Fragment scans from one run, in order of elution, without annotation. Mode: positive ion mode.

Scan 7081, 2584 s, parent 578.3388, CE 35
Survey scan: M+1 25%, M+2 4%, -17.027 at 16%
{177.079 / 14 | 235.068 / 27 | 265.017 / 16 | 279.049 / 25 | 309.126 / 18 | 323.146 / 32 | 353.178 / 10 | 367.080 / 31 | 411.160 / 17 | 455.140 / 14 | 473.249 / 16 | 515.165 / 25 | 517.259 / 12 | 543.131 / 96 | 561.182 / 1000}

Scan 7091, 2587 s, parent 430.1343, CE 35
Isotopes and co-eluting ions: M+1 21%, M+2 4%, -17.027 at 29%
{126.882 / 205 | 145.038 / 77 | 146.931 / 23 | 165.051 / 12 | 170.953 / 31 | 182.966 / 12 | 188.952 / 92 | 213.023 / 43 | 230.853 / 1000 | 247.266 / 30 | 248.222 / 136 | 248.975 / 973 | 255.044 / 60 | 273.076 / 61 | 359.138 / 89 | 367.036 / 17 | 376.251 / 73 | 376.860 / 342 | 385.215 / 158 | 393.392 / 40 | 394.315 / 99 | 395.046 / 564 | 412.661 / 479}

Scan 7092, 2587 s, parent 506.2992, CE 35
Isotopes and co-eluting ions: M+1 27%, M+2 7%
{146.891 / 15 | 190.939 / 24 | 191.902 / 19 | 234.778 / 16 | 236.044 / 14 | 278.947 / 11 | 279.829 / 14 | 411.095 / 14 | 412.024 / 44 | 454.015 / 1000}

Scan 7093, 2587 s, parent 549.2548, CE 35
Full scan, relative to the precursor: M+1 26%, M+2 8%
{175.091 / 159 | 193.134 / 210 | 211.141 / 1000 | 234.868 / 37 | 264.150 / 40 | 275.223 / 27 | 279.231 / 23 | 301.146 / 350 | 321.111 / 38 | 326.211 / 36 | 351.080 / 39 | 367.236 / 40 | 372.916 / 682 | 386.827 / 30 | 392.870 / 40 | 424.044 / 28 | 429.464 / 68 | 433.139 / 24 | 463.211 / 27 | 484.898 / 75 | 486.986 / 31 | 498.407 / 28 | 503.189 / 141 | 505.387 / 41 | 513.554 / 47 | 517.263 / 34 | 530.077 / 165 | 531.265 / 507}

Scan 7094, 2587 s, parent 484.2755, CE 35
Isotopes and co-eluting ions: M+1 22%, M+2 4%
{227.959 / 19 | 274.283 / 22 | 275.157 / 58 | 305.145 / 44 | 317.103 / 83 | 322.271 / 35 | 333.058 / 101 | 335.156 / 636 | 353.262 / 199 | 391.233 / 88 | 396.181 / 27 | 403.389 / 26 | 409.267 / 21 | 409.954 / 40 | 411.395 / 19 | 420.387 / 23 | 438.298 / 28 | 440.346 / 28 | 442.273 / 32 | 443.333 / 32 | 448.165 / 57 | 454.156 / 21 | 456.248 / 24 | 457.174 / 57 | 466.325 / 1000 | 467.247 / 869 | 472.878 / 23 | 475.376 / 80}

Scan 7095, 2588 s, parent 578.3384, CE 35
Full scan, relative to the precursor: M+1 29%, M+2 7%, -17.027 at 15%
{191.021 / 15 | 221.067 / 11 | 235.045 / 27 | 264.945 / 10 | 279.192 / 24 | 309.157 / 20 | 323.056 / 29 | 353.154 / 11 | 367.249 / 19 | 411.007 / 15 | 455.233 / 18 | 459.212 / 12 | 473.349 / 19 | 515.132 / 17 | 517.317 / 14 | 543.221 / 92 | 561.207 / 1000}

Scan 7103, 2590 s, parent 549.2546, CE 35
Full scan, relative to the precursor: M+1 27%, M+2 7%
{175.085 / 264 | 193.089 / 347 | 211.079 / 1000 | 234.914 / 10 | 301.081 / 142 | 310.204 / 10 | 321.038 / 11 | 339.063 / 19 | 340.248 / 13 | 351.228 / 18 | 356.961 / 11 | 368.757 / 14 | 372.408 / 82 | 373.111 / 649 | 387.266 / 22 | 415.123 / 36 | 427.371 / 11 | 429.125 / 15 | 434.350 / 24 | 457.511 / 11 | 489.161 / 15 | 494.586 / 22 | 502.575 / 16 | 505.378 / 11 | 513.938 / 18 | 530.570 / 96 | 531.374 / 113 | 540.451 / 12}

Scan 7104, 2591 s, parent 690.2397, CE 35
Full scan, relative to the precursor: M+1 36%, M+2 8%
{216.155 / 17 | 246.186 / 50 | 252.213 / 52 | 270.154 / 1000 | 271.023 / 124 | 288.119 / 253 | 312.306 / 11 | 313.210 / 26 | 337.175 / 11 | 361.171 / 11 | 366.272 / 23 | 379.119 / 71 | 384.211 / 173 | 402.261 / 179 | 415.271 / 10 | 420.267 / 561 | 439.145 / 23 | 457.203 / 65 | 475.053 / 30 | 522.166 / 23 | 540.304 / 318 | 558.258 / 405 | 600.380 / 12 | 607.141 / 11 | 672.293 / 57}

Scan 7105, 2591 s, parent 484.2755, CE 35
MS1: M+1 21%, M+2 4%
{238.014 / 12 | 244.950 / 13 | 265.250 / 15 | 275.129 / 63 | 305.197 / 38 | 307.934 / 12 | 317.078 / 19 | 321.314 / 27 | 331.096 / 13 | 333.131 / 76 | 335.206 / 597 | 353.216 / 177 | 384.028 / 15 | 387.695 / 15 | 391.173 / 146 | 398.328 / 22 | 409.415 / 61 | 414.191 / 14 | 417.255 / 11 | 421.237 / 12 | 438.716 / 11 | 446.896 / 12 | 447.740 / 17 | 448.409 / 49 | 456.126 / 30 | 466.313 / 322 | 467.357 / 1000 | 475.284 / 127}

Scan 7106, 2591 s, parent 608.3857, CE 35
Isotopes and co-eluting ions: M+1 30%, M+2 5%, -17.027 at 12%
{176.985 / 12 | 221.057 / 14 | 265.073 / 17 | 309.180 / 22 | 353.121 / 24 | 397.135 / 16 | 503.275 / 19 | 547.257 / 25 | 573.280 / 14 | 591.220 / 1000}

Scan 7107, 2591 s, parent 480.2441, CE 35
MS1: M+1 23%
{150.966 / 101 | 179.156 / 67 | 196.854 / 144 | 237.194 / 57 | 243.164 / 78 | 247.112 / 55 | 249.043 / 55 | 254.908 / 59 | 257.121 / 60 | 263.094 / 67 | 283.268 / 86 | 302.756 / 68 | 312.707 / 115 | 315.685 / 60 | 318.112 / 108 | 327.095 / 63 | 330.827 / 232 | 339.261 / 78 | 351.161 / 291 | 407.077 / 59 | 408.432 / 64 | 413.795 / 108 | 420.425 / 730 | 434.250 / 100 | 444.685 / 72 | 452.282 / 575 | 462.271 / 1000 | 463.201 / 323}

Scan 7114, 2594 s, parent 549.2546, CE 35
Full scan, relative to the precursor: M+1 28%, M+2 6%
{175.031 / 192 | 193.085 / 261 | 211.085 / 1000 | 301.147 / 140 | 323.194 / 14 | 339.037 / 14 | 351.094 / 18 | 369.152 / 13 | 372.460 / 84 | 373.067 / 544 | 386.426 / 20 | 415.156 / 15 | 469.364 / 11 | 502.596 / 13 | 503.334 / 26 | 505.400 / 10 | 513.191 / 18 | 530.413 / 65 | 531.399 / 98}

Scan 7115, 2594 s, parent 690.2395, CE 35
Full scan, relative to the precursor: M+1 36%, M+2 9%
{246.144 / 33 | 252.165 / 56 | 270.102 / 1000 | 271.129 / 104 | 288.087 / 214 | 312.195 / 11 | 313.062 / 21 | 330.335 / 16 | 337.063 / 17 | 361.181 / 12 | 366.226 / 20 | 379.095 / 67 | 384.272 / 154 | 397.099 / 14 | 402.214 / 171 | 415.252 / 19 | 420.217 / 569 | 439.138 / 17 | 457.128 / 62 | 475.050 / 30 | 522.382 / 17 | 540.258 / 325 | 558.304 / 358 | 582.208 / 11 | 672.356 / 47}

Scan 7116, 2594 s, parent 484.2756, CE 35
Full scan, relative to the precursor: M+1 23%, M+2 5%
{275.042 / 30 | 283.015 / 11 | 287.193 / 14 | 304.183 / 20 | 305.093 / 18 | 317.317 / 22 | 322.391 / 37 | 327.242 / 15 | 333.225 / 47 | 335.220 / 361 | 342.778 / 19 | 353.229 / 149 | 361.055 / 11 | 391.273 / 131 | 398.140 / 32 | 400.230 / 17 | 402.907 / 33 | 409.200 / 20 | 419.955 / 14 | 424.189 / 17 | 438.038 / 11 | 439.247 / 20 | 440.285 / 24 | 448.340 / 39 | 456.297 / 12 | 466.221 / 219 | 467.211 / 1000 | 475.309 / 122}

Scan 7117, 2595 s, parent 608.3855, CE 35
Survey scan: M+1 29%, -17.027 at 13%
{177.129 / 12 | 220.974 / 14 | 265.185 / 16 | 309.214 / 20 | 353.169 / 20 | 397.272 / 15 | 441.189 / 11 | 485.184 / 15 | 503.225 / 23 | 547.279 / 26 | 573.170 / 14 | 591.235 / 1000}

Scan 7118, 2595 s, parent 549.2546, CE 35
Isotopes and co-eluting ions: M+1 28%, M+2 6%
{175.872 / 193 | 192.950 / 286 | 194.200 / 254 | 195.143 / 212 | 209.962 / 170 | 211.232 / 696 | 250.244 / 189 | 301.154 / 248 | 302.033 / 389 | 313.258 / 290 | 348.288 / 229 | 370.238 / 302 | 371.430 / 174 | 374.076 / 786 | 429.024 / 211 | 434.224 / 168 | 481.246 / 139 | 485.247 / 258 | 489.347 / 137 | 490.427 / 178 | 503.815 / 161 | 506.222 / 299 | 518.196 / 293 | 531.529 / 386 | 532.248 / 1000 | 533.169 / 173 | 533.850 / 158 | 541.161 / 269}

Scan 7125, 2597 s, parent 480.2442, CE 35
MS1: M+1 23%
{151.143 / 237 | 168.822 / 238 | 197.033 / 378 | 255.154 / 268 | 256.975 / 136 | 272.197 / 116 | 273.186 / 356 | 283.027 / 193 | 301.108 / 260 | 302.045 / 113 | 318.231 / 139 | 330.794 / 298 | 333.178 / 143 | 348.421 / 152 | 390.332 / 119 | 398.438 / 128 | 408.898 / 235 | 416.812 / 138 | 418.136 / 165 | 420.288 / 270 | 426.515 / 184 | 436.355 / 574 | 444.349 / 519 | 445.246 / 132 | 450.170 / 112 | 452.202 / 696 | 462.354 / 1000 | 463.186 / 574}

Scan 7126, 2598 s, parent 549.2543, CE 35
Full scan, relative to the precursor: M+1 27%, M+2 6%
{192.952 / 199 | 194.068 / 179 | 211.043 / 290 | 212.036 / 181 | 252.961 / 144 | 301.120 / 383 | 302.214 / 896 | 363.328 / 167 | 373.022 / 232 | 374.148 / 578 | 379.875 / 414 | 388.199 / 164 | 408.944 / 245 | 416.275 / 270 | 428.724 / 327 | 440.081 / 152 | 458.185 / 198 | 468.338 / 477 | 469.251 / 147 | 504.320 / 177 | 505.362 / 441 | 506.277 / 558 | 514.149 / 152 | 531.482 / 1000 | 532.491 / 889 | 533.387 / 223 | 536.186 / 141 | 541.224 / 257}

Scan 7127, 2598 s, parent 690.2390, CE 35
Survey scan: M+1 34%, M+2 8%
{216.095 / 11 | 246.167 / 56 | 252.189 / 61 | 270.128 / 1000 | 271.127 / 94 | 288.163 / 209 | 312.077 / 16 | 313.176 / 21 | 330.193 / 10 | 366.177 / 28 | 379.208 / 72 | 384.252 / 158 | 402.206 / 181 | 420.201 / 576 | 421.123 / 13 | 439.248 / 24 | 457.239 / 65 | 475.186 / 26 | 522.261 / 14 | 540.241 / 331 | 558.273 / 343 | 600.339 / 17 | 671.496 / 14 | 672.270 / 60}

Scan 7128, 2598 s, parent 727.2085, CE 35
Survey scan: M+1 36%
{222.105 / 17 | 271.086 / 871 | 317.186 / 57 | 344.107 / 37 | 359.348 / 20 | 364.207 / 24 | 403.203 / 57 | 433.113 / 667 | 460.226 / 23 | 478.499 / 52 | 479.145 / 57 | 540.231 / 21 | 565.090 / 1000 | 585.508 / 31 | 594.903 / 24 | 615.032 / 18 | 646.653 / 22 | 647.428 / 18 | 660.168 / 25 | 663.452 / 44 | 672.404 / 30 | 682.426 / 24 | 690.246 / 38 | 691.221 / 36 | 695.340 / 22 | 708.055 / 110 | 708.665 / 69 | 709.283 / 161}

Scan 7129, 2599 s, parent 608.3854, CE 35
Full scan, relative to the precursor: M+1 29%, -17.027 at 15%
{177.076 / 12 | 205.114 / 12 | 221.075 / 10 | 247.171 / 14 | 265.065 / 15 | 289.141 / 13 | 309.072 / 26 | 353.112 / 20 | 393.131 / 16 | 397.155 / 21 | 410.910 / 14 | 428.932 / 14 | 441.237 / 11 | 485.240 / 20 | 503.314 / 19 | 547.272 / 26 | 573.017 / 19 | 591.201 / 1000}

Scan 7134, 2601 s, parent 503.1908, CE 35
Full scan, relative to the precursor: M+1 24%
{146.999 / 11 | 160.948 / 86 | 174.986 / 70 | 178.983 / 25 | 187.060 / 29 | 217.092 / 43 | 279.181 / 23 | 291.139 / 93 | 295.164 / 14 | 311.122 / 377 | 323.128 / 1000 | 341.018 / 210 | 371.247 / 16 | 459.209 / 16 | 484.561 / 16 | 485.277 / 87}

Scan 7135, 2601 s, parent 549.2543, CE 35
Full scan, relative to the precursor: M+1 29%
{194.031 / 118 | 212.220 / 211 | 217.162 / 136 | 267.235 / 175 | 269.105 / 153 | 302.132 / 153 | 324.264 / 167 | 334.905 / 99 | 371.238 / 107 | 372.788 / 304 | 374.014 / 417 | 388.117 / 197 | 392.205 / 177 | 403.141 / 121 | 415.228 / 137 | 418.228 / 125 | 429.940 / 198 | 464.113 / 273 | 495.602 / 187 | 504.328 / 139 | 507.320 / 138 | 513.358 / 195 | 514.227 / 230 | 517.676 / 153 | 531.214 / 326 | 532.205 / 1000 | 533.372 / 276 | 534.158 / 115}

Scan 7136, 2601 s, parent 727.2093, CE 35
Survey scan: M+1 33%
{219.076 / 52 | 271.103 / 1000 | 286.209 / 41 | 317.156 / 181 | 321.261 / 48 | 359.179 / 123 | 409.041 / 73 | 433.019 / 894 | 478.429 / 156 | 479.262 / 155 | 507.276 / 42 | 517.766 / 40 | 558.722 / 68 | 565.032 / 920 | 591.449 / 52 | 595.092 / 112 | 597.242 / 48 | 659.382 / 60 | 661.215 / 42 | 668.452 / 45 | 672.366 / 45 | 673.128 / 46 | 690.681 / 75 | 694.335 / 56 | 707.279 / 47 | 708.349 / 254 | 709.195 / 427 | 710.140 / 71}

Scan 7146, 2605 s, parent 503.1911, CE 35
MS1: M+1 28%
{147.060 / 13 | 161.008 / 103 | 175.041 / 61 | 179.005 / 34 | 187.029 / 16 | 198.919 / 13 | 217.011 / 37 | 279.196 / 12 | 291.095 / 80 | 311.100 / 346 | 323.156 / 1000 | 341.043 / 208 | 485.214 / 67}

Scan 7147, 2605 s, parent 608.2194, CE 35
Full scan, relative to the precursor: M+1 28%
{177.025 / 33 | 181.091 / 200 | 189.055 / 51 | 191.073 / 19 | 192.979 / 49 | 203.149 / 27 | 205.070 / 718 | 223.128 / 25 | 230.995 / 163 | 243.120 / 25 | 247.079 / 619 | 249.052 / 56 | 271.187 / 185 | 289.157 / 656 | 306.801 / 30 | 374.907 / 295 | 392.401 / 155 | 393.099 / 1000 | 397.298 / 21 | 409.747 / 29 | 410.886 / 357 | 428.121 / 123 | 428.807 / 637 | 446.120 / 143 | 503.419 / 22 | 573.319 / 22 | 589.398 / 84 | 591.285 / 807}

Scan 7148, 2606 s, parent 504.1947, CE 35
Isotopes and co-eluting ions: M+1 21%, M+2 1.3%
{147.046 / 13 | 161.042 / 99 | 162.032 / 36 | 174.997 / 76 | 176.128 / 44 | 179.053 / 22 | 180.058 / 14 | 187.117 / 31 | 188.083 / 19 | 200.109 / 13 | 216.992 / 32 | 218.086 / 28 | 279.137 / 14 | 280.076 / 22 | 291.144 / 49 | 292.232 / 87 | 296.229 / 12 | 311.090 / 212 | 312.219 / 396 | 323.193 / 534 | 324.157 / 1000 | 341.264 / 139 | 342.175 / 212 | 423.026 / 21 | 459.358 / 14 | 467.992 / 19 | 473.919 / 14 | 486.269 / 101}

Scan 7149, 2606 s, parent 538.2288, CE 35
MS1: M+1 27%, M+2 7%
{161.088 / 18 | 187.095 / 11 | 193.123 / 29 | 279.182 / 22 | 311.107 / 311 | 323.222 / 208 | 329.170 / 35 | 341.168 / 312 | 357.829 / 12 | 358.882 / 197 | 472.912 / 15 | 502.281 / 232 | 502.923 / 1000 | 520.399 / 33 | 521.227 / 13}

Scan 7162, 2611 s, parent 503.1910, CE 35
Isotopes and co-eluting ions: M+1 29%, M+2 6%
{161.065 / 90 | 175.030 / 83 | 178.943 / 27 | 186.988 / 30 | 199.090 / 15 | 217.145 / 43 | 279.128 / 17 | 291.195 / 89 | 295.119 / 16 | 311.150 / 401 | 323.082 / 1000 | 341.196 / 187 | 485.203 / 62}

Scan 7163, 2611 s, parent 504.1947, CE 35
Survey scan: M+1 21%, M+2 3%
{147.034 / 10 | 161.041 / 97 | 162.084 / 51 | 175.013 / 75 | 176.112 / 49 | 179.096 / 21 | 180.029 / 11 | 185.050 / 10 | 187.129 / 13 | 188.015 / 16 | 217.081 / 35 | 218.089 / 41 | 279.097 / 13 | 280.201 / 17 | 291.334 / 41 | 292.264 / 64 | 296.298 / 17 | 311.069 / 162 | 312.143 / 464 | 323.170 / 379 | 324.202 / 1000 | 341.064 / 91 | 342.151 / 231 | 423.093 / 20 | 474.163 / 17 | 485.239 / 15 | 486.082 / 96 | 487.312 / 12}

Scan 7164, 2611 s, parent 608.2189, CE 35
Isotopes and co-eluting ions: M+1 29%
{172.958 / 15 | 181.066 / 165 | 189.074 / 52 | 191.143 / 16 | 193.168 / 38 | 205.034 / 520 | 212.998 / 26 | 217.234 / 24 | 222.894 / 36 | 230.950 / 141 | 243.191 / 15 | 247.089 / 570 | 248.891 / 66 | 253.090 / 18 | 271.119 / 182 | 289.064 / 499 | 307.168 / 21 | 357.159 / 25 | 375.066 / 256 | 392.410 / 109 | 393.088 / 1000 | 410.940 / 344 | 428.075 / 99 | 428.901 / 532 | 445.988 / 115 | 589.153 / 20 | 590.220 / 29 | 591.222 / 141}

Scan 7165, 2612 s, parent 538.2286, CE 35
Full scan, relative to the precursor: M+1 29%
{161.072 / 15 | 193.090 / 28 | 279.216 / 20 | 311.059 / 303 | 323.094 / 229 | 329.124 / 35 | 341.017 / 388 | 358.826 / 216 | 473.006 / 19 | 502.338 / 244 | 502.985 / 1000 | 520.293 / 10}

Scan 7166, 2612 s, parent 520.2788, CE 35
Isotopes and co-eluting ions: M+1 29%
{191.005 / 22 | 204.929 / 12 | 235.015 / 18 | 248.951 / 30 | 293.075 / 24 | 337.086 / 19 | 381.077 / 13 | 425.058 / 50 | 439.124 / 26 | 467.031 / 1000 | 484.164 / 15 | 484.892 / 45 | 502.297 / 20}

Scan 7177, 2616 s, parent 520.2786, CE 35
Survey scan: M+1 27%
{191.044 / 19 | 203.058 / 11 | 205.005 / 14 | 235.145 / 14 | 249.060 / 34 | 278.902 / 15 | 293.075 / 24 | 335.035 / 11 | 337.088 / 23 | 425.119 / 43 | 439.018 / 28 | 466.907 / 1000 | 483.893 / 14 | 484.874 / 66 | 502.292 / 13}

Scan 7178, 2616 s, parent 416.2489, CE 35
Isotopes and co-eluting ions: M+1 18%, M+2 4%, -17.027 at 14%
{147.053 / 41 | 191.040 / 30 | 235.107 / 39 | 279.066 / 37 | 297.212 / 11 | 323.191 / 25 | 353.152 / 98 | 399.133 / 1000}

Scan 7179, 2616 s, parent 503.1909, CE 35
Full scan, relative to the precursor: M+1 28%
{161.016 / 67 | 161.977 / 40 | 175.022 / 60 | 176.104 / 39 | 179.032 / 40 | 180.004 / 17 | 187.106 / 19 | 188.077 / 12 | 217.114 / 30 | 218.245 / 13 | 280.125 / 11 | 291.161 / 35 | 292.228 / 83 | 295.088 / 14 | 296.025 / 15 | 311.090 / 169 | 312.180 / 317 | 323.097 / 340 | 324.136 / 1000 | 341.195 / 112 | 342.151 / 173 | 485.504 / 19 | 486.165 / 83 | 487.097 / 22}

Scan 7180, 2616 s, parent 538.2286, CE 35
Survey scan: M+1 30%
{160.901 / 12 | 193.081 / 11 | 279.122 / 19 | 311.193 / 243 | 323.219 / 206 | 328.998 / 50 | 340.974 / 318 | 358.344 / 37 | 358.948 / 134 | 473.064 / 16 | 502.133 / 140 | 502.925 / 1000 | 519.489 / 10 | 520.302 / 19}

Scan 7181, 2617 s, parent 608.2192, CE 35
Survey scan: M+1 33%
{172.955 / 37 | 181.077 / 184 | 189.064 / 63 | 193.139 / 46 | 205.074 / 809 | 212.910 / 34 | 223.008 / 48 | 230.989 / 171 | 247.146 / 828 | 248.933 / 50 | 253.149 / 32 | 271.141 / 257 | 289.210 / 749 | 307.097 / 80 | 324.320 / 70 | 342.266 / 57 | 357.033 / 38 | 375.213 / 246 | 393.206 / 1000 | 409.780 / 30 | 410.977 / 479 | 427.965 / 112 | 428.872 / 682 | 446.110 / 157 | 573.103 / 39 | 589.374 / 88 | 590.359 / 103 | 591.371 / 171}

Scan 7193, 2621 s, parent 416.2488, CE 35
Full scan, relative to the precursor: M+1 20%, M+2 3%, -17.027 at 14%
{146.966 / 37 | 190.839 / 32 | 235.126 / 51 | 278.986 / 33 | 297.180 / 24 | 323.040 / 24 | 352.414 / 13 | 353.108 / 114 | 399.056 / 1000}

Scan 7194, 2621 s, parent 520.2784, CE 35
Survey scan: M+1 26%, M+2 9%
{191.023 / 21 | 205.033 / 11 | 235.144 / 16 | 249.041 / 34 | 279.067 / 13 | 293.055 / 19 | 334.973 / 12 | 337.017 / 21 | 378.935 / 11 | 381.092 / 13 | 424.987 / 47 | 439.221 / 22 | 466.967 / 1000 | 484.806 / 92}

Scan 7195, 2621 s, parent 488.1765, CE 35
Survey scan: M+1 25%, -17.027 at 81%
{144.882 / 24 | 162.824 / 227 | 252.997 / 13 | 270.966 / 63 | 288.956 / 371 | 306.924 / 1000 | 312.144 / 11 | 326.289 / 18 | 335.303 / 22 | 385.044 / 11 | 407.339 / 10 | 444.297 / 18 | 452.796 / 27 | 456.286 / 13 | 468.431 / 13 | 469.730 / 190 | 479.213 / 27}

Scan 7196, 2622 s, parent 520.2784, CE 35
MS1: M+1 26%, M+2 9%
{190.992 / 15 | 192.017 / 12 | 236.116 / 12 | 248.905 / 29 | 250.113 / 27 | 279.852 / 11 | 292.974 / 16 | 293.988 / 17 | 336.188 / 15 | 337.232 / 18 | 338.143 / 13 | 425.097 / 11 | 426.105 / 51 | 440.154 / 33 | 467.399 / 216 | 468.037 / 1000 | 484.652 / 11 | 485.263 / 20 | 485.921 / 87 | 503.401 / 22}

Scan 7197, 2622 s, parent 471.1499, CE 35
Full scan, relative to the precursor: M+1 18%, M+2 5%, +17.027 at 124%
{266.241 / 31 | 281.275 / 41 | 289.159 / 162 | 321.230 / 35 | 329.376 / 25 | 333.126 / 28 | 347.921 / 25 | 349.307 / 52 | 357.161 / 35 | 369.131 / 52 | 385.379 / 82 | 409.318 / 23 | 411.346 / 86 | 413.262 / 35 | 424.447 / 189 | 425.239 / 36 | 426.714 / 243 | 427.316 / 1000 | 428.405 / 27 | 435.020 / 30 | 439.194 / 37 | 441.231 / 29 | 441.856 / 25 | 442.848 / 35 | 443.533 / 25 | 453.242 / 229 | 454.277 / 39 | 462.285 / 45}

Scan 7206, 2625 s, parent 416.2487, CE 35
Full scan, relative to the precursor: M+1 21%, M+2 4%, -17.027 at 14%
{147.084 / 38 | 191.016 / 38 | 234.937 / 56 | 279.161 / 38 | 297.295 / 22 | 323.095 / 26 | 352.909 / 147 | 399.107 / 1000}

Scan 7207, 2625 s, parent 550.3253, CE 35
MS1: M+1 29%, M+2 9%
{191.078 / 48 | 234.956 / 60 | 279.008 / 35 | 322.990 / 31 | 367.159 / 11 | 455.050 / 70 | 468.243 / 10 | 497.153 / 1000}

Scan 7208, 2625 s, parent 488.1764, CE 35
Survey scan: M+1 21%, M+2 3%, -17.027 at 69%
{144.874 / 57 | 162.965 / 275 | 270.208 / 17 | 271.006 / 80 | 288.972 / 571 | 304.741 / 11 | 306.350 / 251 | 307.061 / 967 | 325.976 / 16 | 335.320 / 12 | 434.765 / 16 | 443.362 / 13 | 452.840 / 36 | 470.700 / 1000}

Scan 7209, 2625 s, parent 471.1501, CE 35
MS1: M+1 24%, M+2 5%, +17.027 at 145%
{156.186 / 87 | 158.897 / 26 | 206.978 / 28 | 221.162 / 31 | 245.288 / 26 | 277.062 / 34 | 289.060 / 438 | 306.364 / 62 | 309.170 / 129 | 329.274 / 35 | 333.236 / 27 | 342.858 / 34 | 346.367 / 56 | 347.022 / 42 | 352.690 / 31 | 368.142 / 36 | 382.212 / 25 | 385.427 / 68 | 407.473 / 61 | 411.336 / 46 | 424.444 / 267 | 425.423 / 145 | 427.322 / 1000 | 452.391 / 110 | 453.441 / 272 | 454.468 / 44 | 456.330 / 27 | 461.888 / 104}

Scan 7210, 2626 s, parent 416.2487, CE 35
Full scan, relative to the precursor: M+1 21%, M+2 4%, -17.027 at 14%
{147.041 / 35 | 148.056 / 29 | 191.009 / 37 | 192.036 / 18 | 234.939 / 37 | 236.038 / 46 | 278.896 / 28 | 279.970 / 41 | 297.357 / 13 | 323.166 / 12 | 324.099 / 21 | 352.972 / 52 | 354.059 / 152 | 399.390 / 486 | 400.252 / 1000}

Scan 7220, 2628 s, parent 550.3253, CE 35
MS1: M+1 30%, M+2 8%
{191.048 / 51 | 235.062 / 56 | 279.017 / 32 | 323.062 / 36 | 367.050 / 13 | 455.014 / 68 | 497.114 / 1000}

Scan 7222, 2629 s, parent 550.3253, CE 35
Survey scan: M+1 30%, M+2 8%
{191.021 / 35 | 235.004 / 41 | 279.045 / 22 | 323.089 / 26 | 455.050 / 55 | 497.020 / 1000 | 498.081 / 42}

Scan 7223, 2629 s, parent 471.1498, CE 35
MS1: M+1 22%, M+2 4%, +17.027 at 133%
{156.008 / 68 | 245.104 / 24 | 246.312 / 54 | 274.917 / 24 | 287.110 / 110 | 289.173 / 1000 | 291.147 / 23 | 305.244 / 64 | 309.161 / 97 | 331.155 / 29 | 339.130 / 23 | 347.030 / 46 | 397.487 / 23 | 407.382 / 79 | 408.440 / 47 | 423.309 / 22 | 424.455 / 518 | 425.398 / 238 | 426.260 / 63 | 427.362 / 897 | 433.298 / 25 | 435.191 / 37 | 443.372 / 40 | 444.432 / 24 | 453.242 / 284 | 456.284 / 64 | 457.225 / 30 | 461.684 / 124}

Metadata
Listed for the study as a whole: Petroselinum crispum, blank sample
Mass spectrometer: LTQ-FT (Thermo Fisher Scientific)
Sample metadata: tissue: shoot; treatment: greenhouse grown, 34S labeled; cultivar: Paramount; organism: Petroselinum crispum
Project: LC-MS analysis of parsley
Accession: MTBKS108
